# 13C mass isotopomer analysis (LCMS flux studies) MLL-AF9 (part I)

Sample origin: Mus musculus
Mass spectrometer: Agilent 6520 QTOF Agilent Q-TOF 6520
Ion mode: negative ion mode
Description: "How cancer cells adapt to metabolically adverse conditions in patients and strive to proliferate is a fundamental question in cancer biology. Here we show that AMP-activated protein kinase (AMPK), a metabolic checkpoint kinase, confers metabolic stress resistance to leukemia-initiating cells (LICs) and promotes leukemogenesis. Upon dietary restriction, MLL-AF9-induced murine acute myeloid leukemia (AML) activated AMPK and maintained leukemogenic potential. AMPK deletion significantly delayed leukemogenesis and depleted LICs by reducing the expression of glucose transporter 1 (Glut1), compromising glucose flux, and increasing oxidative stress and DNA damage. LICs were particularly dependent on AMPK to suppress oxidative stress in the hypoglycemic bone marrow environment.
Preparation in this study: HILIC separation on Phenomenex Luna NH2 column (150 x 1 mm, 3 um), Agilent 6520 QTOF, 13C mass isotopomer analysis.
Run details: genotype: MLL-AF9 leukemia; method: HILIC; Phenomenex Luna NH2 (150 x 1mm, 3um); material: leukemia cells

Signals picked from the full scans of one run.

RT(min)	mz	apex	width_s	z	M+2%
7.92	154.946	1.9e3	48	-	-
7.92	620.448	1.8e3	48	-	-
7.92	768.551	1.6e3	13	-	-
7.92	388.130	1.3e3	11	-	-
7.94	728.545	2.5e3	7	-	-
7.94	249.975	1.3e3	11	-	-
7.94	276.049	1.2e3	23	-	-
7.96	820.604	2.8e3	5	-	-
7.96	718.457	2.7e3	36	-	-
7.96	755.532	2.4e3	50	-	-
7.96	807.555	1.4e3	16	-	-
7.97	232.924	4.9e3	41	-	-
7.97	767.553	1.6e3	15	-	-
7.99	805.982	1.9e3	20	-	-
7.99	215.032	1.4e3	19	-	-
7.99	720.479	1.2e3	19	-	-
8.01	631.506	2.7e3	96	1	-
8.01	728.537	2.5e3	28	-	-
8.01	662.536	2.0e3	89	-	-
8.01	580.083	1.2e3	8	-	-
8.01	811.521	1.2e3	41	1	-
8.02	660.542	4.6e3	105	-	-
8.02	286.913	2.1e3	17	-	-
8.02	733.568	1.3e3	9	-	-
8.04	828.588	5.0e3	131	1	-
8.04	850.621	1.5e3	23	-	-
8.04	853.593	1.4e3	76	-	-
8.06	830.573	2.9e3	66	-	-
8.06	705.991	1.3e3	4	-	-
8.07	208.934	3.7e3	47	-	-
8.07	234.921	1.3e3	9	-	-
8.09	633.492	3.0e3	65	-	-
8.09	331.100	1.7e3	39	-	-
8.09	347.089	1.3e3	27	-	-
8.11	820.636	3.7e3	113	-	-
8.11	699.497	2.6e3	95	-	-
8.11	330.920	2.0e3	29	1	-
8.11	621.444	1.5e3	27	-	-
8.11	173.091	1.2e3	26	-	-
8.12	872.576	3.6e3	76	-	-
